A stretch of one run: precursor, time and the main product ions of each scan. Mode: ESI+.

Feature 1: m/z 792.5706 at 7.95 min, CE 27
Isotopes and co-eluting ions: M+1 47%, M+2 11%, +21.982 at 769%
86.096 218
184.072 9999
792.568 427

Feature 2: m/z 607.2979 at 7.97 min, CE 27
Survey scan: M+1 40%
142.938 1553
164.919 9999

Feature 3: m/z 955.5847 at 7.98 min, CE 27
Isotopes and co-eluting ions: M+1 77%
112.011 248
251.897 325
311.996 302
405.917 261
405.990 383
406.018 323
599.138 269
830.887 348
863.418 296
955.585 9999

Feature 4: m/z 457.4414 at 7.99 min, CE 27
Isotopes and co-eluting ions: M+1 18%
145.101 140
148.835 167
148.844 297
148.854 196
154.963 116
200.199 2301
201.203 1802
228.229 175
229.234 193
256.233 320
283.261 1319
284.264 2272
395.316 131
457.441 9999

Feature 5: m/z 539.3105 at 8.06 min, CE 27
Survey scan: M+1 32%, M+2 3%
142.938 9999

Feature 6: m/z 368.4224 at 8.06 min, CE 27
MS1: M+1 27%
173.499 127
368.422 9999

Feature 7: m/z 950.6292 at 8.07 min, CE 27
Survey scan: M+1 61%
203.105 424
259.167 9999
274.967 281
406.077 210
406.134 206
469.217 218

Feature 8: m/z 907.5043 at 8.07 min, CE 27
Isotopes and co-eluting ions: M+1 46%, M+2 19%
95.085 686
140.975 470
233.263 431
253.796 501
337.271 9999
404.020 518
405.873 468
416.393 482

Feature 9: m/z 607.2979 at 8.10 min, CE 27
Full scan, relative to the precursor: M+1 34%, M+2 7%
142.938 1438
164.919 9999

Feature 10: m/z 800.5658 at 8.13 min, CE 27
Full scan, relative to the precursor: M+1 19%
86.096 290
184.072 9999
185.076 1804
186.076 698

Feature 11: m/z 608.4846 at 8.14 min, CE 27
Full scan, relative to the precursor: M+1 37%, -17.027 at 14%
81.069 932
93.069 292
95.085 961
97.100 326
109.100 546
121.100 421
123.116 579
125.095 345
133.085 399
133.100 414
135.116 477
137.131 402
139.111 353
142.938 1803
147.116 390
149.132 329
161.131 463
164.919 9999
171.116 288
173.131 282
177.126 420
195.137 594
275.199 913
277.214 1067
279.230 1225
293.209 1315
309.276 314
590.549 406

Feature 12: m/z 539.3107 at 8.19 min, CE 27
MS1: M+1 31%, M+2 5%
142.938 9999

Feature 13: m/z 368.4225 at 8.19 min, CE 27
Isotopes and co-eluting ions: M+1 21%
368.364 84
368.422 9999

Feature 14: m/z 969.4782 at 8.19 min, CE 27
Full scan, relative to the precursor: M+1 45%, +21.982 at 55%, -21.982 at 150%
76.093 660
78.036 720
198.973 2842
203.246 666
227.198 1114
230.188 707
245.269 753
256.145 715
278.939 8730
296.949 3838
337.271 9574
408.114 872
408.148 1068
438.964 725
461.199 3493
479.213 2097
480.233 756
553.733 812
615.203 5517
633.213 9999

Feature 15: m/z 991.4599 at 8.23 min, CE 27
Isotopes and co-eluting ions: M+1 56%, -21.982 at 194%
97.023 488
99.006 494
198.974 624
210.015 469
228.916 423
252.074 464
300.920 486
347.712 476
402.079 498
429.504 450
461.203 1980
472.450 500
562.367 501
637.185 9999
875.391 511
991.461 2956

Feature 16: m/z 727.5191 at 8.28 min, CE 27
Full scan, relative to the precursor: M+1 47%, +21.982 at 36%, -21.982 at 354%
151.113 171
197.173 186
226.780 171
226.950 193
389.797 178
405.902 194
429.270 366
445.262 243
447.278 447
530.882 191
580.467 230
689.135 215
709.510 265
710.492 485
727.518 9999

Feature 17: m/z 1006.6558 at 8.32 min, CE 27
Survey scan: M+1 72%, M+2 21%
84.876 1242
99.901 1525
205.121 1377
219.173 1815
271.953 1355
321.131 4480
377.193 4865
408.991 2337
415.171 8583
469.183 5283
471.234 4299
487.192 8988
525.248 2868
527.297 3059
543.254 5346
563.223 2413
581.306 4301
599.317 4677
619.287 2130
635.245 9999
647.304 1481
653.256 6327
675.352 1699
691.308 3808
711.445 2038
731.410 1992
743.304 1368
774.169 1390

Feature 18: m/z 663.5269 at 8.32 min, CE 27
101.070 361
102.054 295
129.065 1629
130.049 2132
132.169 272
135.115 267
147.076 2024
148.824 317
148.834 521
148.844 774
148.855 337
148.865 365
162.980 307
184.072 447
243.209 393
258.209 255
261.219 899
292.771 294
334.119 254
338.274 267
388.852 276
439.201 1861
495.262 9999
495.304 381
508.770 272
551.324 5615
576.917 266
607.387 2235

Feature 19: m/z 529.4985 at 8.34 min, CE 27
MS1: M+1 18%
77.016 63
185.980 60
200.199 100
255.230 390
256.234 442
272.256 653
273.260 654
283.261 464
284.265 660
300.288 353
301.290 558
319.194 66
357.082 70
467.462 336
529.498 9999

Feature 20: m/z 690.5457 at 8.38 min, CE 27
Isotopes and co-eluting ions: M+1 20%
84.044 1568
94.073 1027
95.085 1113
129.065 9198
130.049 6742
130.068 1506
131.052 1540
137.171 997
147.075 9999
148.079 1710
148.824 1412
148.835 1911
148.846 2427
148.856 1301
148.866 845
184.072 3154
223.859 1041
243.209 1588
244.213 1385
261.220 3066
262.223 1614
284.841 1193
313.266 1084
493.201 996
560.359 1011
662.719 1158

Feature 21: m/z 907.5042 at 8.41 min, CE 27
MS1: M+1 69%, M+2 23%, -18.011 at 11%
79.036 384
95.085 803
137.041 486
208.862 446
251.162 1118
337.271 9999
409.248 683
516.608 518
532.720 484
571.113 491
577.007 540
648.400 605
779.858 432

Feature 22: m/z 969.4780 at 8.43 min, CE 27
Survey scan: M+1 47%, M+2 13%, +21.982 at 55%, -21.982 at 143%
78.898 370
93.976 451
109.100 415
187.050 380
198.973 1279
263.235 484
278.939 6327
296.756 485
296.949 3044
337.271 9999
388.925 420
406.457 420
406.650 452
461.200 2654
479.210 586
553.248 475
615.203 3296
633.213 6450
685.478 447
847.384 485
969.479 546

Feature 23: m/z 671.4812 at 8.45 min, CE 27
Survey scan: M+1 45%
184.072 1198
319.221 191
333.202 218
335.217 1367
337.271 141
375.248 252
389.202 57
389.228 88
391.242 605
671.481 9999

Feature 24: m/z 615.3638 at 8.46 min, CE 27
91.054 451
133.100 6677
147.079 1268
153.090 203
195.098 1979
235.129 1157
303.227 460
317.206 386
333.201 630
335.217 9999
597.444 409

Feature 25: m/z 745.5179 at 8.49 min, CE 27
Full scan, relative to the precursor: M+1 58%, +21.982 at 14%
184.072 355
465.279 286
467.293 105
745.517 9999

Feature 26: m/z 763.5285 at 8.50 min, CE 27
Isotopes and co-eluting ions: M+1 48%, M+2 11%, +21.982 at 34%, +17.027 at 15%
84.835 305
84.838 155
184.072 161
337.232 99
763.528 9999

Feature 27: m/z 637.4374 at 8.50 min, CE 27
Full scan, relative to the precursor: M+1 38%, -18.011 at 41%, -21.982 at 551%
217.080 2981
257.111 1833
325.209 1885
335.217 257
339.188 612
355.183 561
357.199 9999
637.437 6298

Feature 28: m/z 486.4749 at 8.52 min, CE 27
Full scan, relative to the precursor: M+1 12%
228.231 669
229.234 950
230.237 417
255.230 377
256.234 774
256.261 498
257.237 451
257.265 906
258.268 525
283.261 319
284.264 774
285.267 617
486.476 9999

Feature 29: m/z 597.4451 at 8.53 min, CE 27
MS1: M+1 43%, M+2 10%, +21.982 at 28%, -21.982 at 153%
81.069 79
85.079 61
111.005 60
130.049 105
164.919 1222
166.095 95
175.108 182
189.124 86
205.118 183
219.134 318
221.974 64
247.129 561
251.298 69
275.196 70
279.230 237
280.233 110
295.849 63
301.212 677
302.219 86
317.206 2275
318.214 430
319.222 2280
405.693 97
405.725 103
497.357 183
579.435 501
597.445 9999

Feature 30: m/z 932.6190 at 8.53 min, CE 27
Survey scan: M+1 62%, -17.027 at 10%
203.105 402
259.167 9999

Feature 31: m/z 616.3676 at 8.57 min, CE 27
91.054 894
105.069 263
133.100 9999
134.104 3256
147.079 1587
148.083 600
153.090 233
195.098 1132
196.101 316
235.129 979
236.132 511
285.240 235
303.227 386
304.230 375
317.206 322
318.210 268
333.201 681
334.205 666
335.217 4427
336.220 4828
598.448 302

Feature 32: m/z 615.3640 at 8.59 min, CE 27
89.059 223
91.054 687
133.100 9999
147.079 1681
149.095 284
153.090 294
195.098 972
235.129 1229
303.227 352
317.206 529
321.238 374
333.201 1401
335.217 6823
597.445 377

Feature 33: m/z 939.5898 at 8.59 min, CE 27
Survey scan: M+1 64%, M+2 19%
661.403 164
939.589 9999

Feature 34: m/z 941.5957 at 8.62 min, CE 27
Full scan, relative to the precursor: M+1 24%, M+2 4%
335.256 173
336.259 178
337.271 307
338.275 163
662.405 59
663.410 64
941.595 9999

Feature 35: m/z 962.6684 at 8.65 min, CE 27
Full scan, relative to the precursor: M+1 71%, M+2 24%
92.006 6982
625.732 8744
632.264 8383
648.197 8837
751.516 9999

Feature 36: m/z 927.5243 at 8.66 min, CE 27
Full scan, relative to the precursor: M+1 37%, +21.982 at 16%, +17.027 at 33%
81.069 660
83.085 430
95.085 735
97.100 327
107.085 267
109.100 679
121.100 429
123.116 377
135.116 393
137.131 211
163.147 213
263.234 239
337.271 9999
338.274 4843
339.288 6908

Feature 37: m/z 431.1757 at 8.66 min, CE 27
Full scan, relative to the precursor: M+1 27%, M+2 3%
431.107 62
431.176 9999
431.230 54
431.246 62

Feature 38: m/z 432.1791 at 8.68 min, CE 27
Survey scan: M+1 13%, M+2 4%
432.109 68
432.124 52
432.179 9999
432.235 56
432.248 73

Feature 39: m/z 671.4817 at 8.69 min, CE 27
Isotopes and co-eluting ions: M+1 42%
86.096 58
184.072 1598
283.249 56
319.222 157
333.202 113
335.217 1975
337.271 156
357.199 78
375.248 118
391.243 574
406.847 61
412.435 58
531.362 140
571.392 78
617.142 54
618.503 117
671.481 9999

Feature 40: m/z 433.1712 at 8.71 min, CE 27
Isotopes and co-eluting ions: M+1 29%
433.105 55
433.176 9999

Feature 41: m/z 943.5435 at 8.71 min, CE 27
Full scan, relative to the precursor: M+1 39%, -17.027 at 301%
81.069 317
95.085 363
109.100 223
337.271 9999
338.275 8461

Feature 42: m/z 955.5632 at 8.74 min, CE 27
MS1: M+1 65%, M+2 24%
84.121 233
97.074 227
244.060 274
406.109 391
496.307 253
621.796 249
713.064 264
751.515 3039
904.051 260
955.564 9999

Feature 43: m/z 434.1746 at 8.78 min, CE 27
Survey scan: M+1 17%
95.085 51
107.085 60
109.101 171
121.100 94
123.116 51
135.116 67
434.176 9999

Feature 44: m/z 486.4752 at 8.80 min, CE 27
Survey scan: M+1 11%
133.100 60
200.200 928
201.203 926
202.206 298
206.189 85
228.231 278
229.234 403
230.237 229
255.230 185
256.233 375
256.261 231
257.236 217
257.265 478
258.268 274
283.261 143
284.265 344
285.268 293
311.292 258
312.296 701
313.299 843
486.476 9999

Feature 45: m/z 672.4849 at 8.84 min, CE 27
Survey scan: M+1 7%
89.059 475
133.085 673
177.111 243
184.072 391
210.956 68
228.230 151
250.935 73
335.217 840
336.220 651
337.270 118
391.242 410
392.246 235
406.463 91
406.499 88
459.276 136
460.350 69
492.250 75
672.484 9999

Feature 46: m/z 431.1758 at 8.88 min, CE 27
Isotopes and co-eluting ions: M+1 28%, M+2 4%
431.106 57
431.176 9999
431.245 65

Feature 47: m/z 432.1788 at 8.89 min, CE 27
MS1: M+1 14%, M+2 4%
432.109 72
432.179 9999
432.234 56
432.248 67

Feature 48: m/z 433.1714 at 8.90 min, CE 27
167.069 222
433.176 9999

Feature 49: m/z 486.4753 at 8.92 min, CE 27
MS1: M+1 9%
88.075 51
133.100 166
134.104 72
200.199 650
201.203 785
202.206 238
206.189 71
228.231 355
229.234 499
230.237 232
255.230 191
256.233 432
256.261 247
257.236 257
257.265 471
258.268 320
283.261 193
284.264 410
285.267 343
311.293 185
312.295 599
313.299 610
486.475 9999

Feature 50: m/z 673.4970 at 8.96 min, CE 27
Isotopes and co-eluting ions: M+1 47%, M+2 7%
86.096 55
89.059 56
133.085 90
184.072 1936
228.231 91
319.222 176
321.238 74
335.217 846
335.239 68
337.233 622
339.285 64
375.248 104
377.263 87
391.242 325
393.258 258
673.496 9999

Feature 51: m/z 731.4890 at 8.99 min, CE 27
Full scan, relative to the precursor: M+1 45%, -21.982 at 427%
173.029 97
184.072 1498
268.112 81
277.214 215
365.852 84
407.024 84
407.057 104
407.089 113
433.239 104
434.222 120
451.251 2925
504.701 102
590.482 572
602.793 86
607.472 113
651.386 94
673.495 102
731.487 9999

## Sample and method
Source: Helicoverpa armigera
Instrument: Thermo Fusion Tribrid Orbitrap
Run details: method: positive mode; medium: artificial diet; material: whole larvae; treatment: artificial diet with rCanPI-7 protease inhibitor; time: late response (48 h); chromatography: Reversed phase; ACQUITY UPLC HSS T3 (100 x 2.1mm,1.8um)
Study: Metabolic and Lipidomic Trade-offs in Helicoverpa armigera: Dynamics Under Plant Protease Inhibitor-Induced Stress
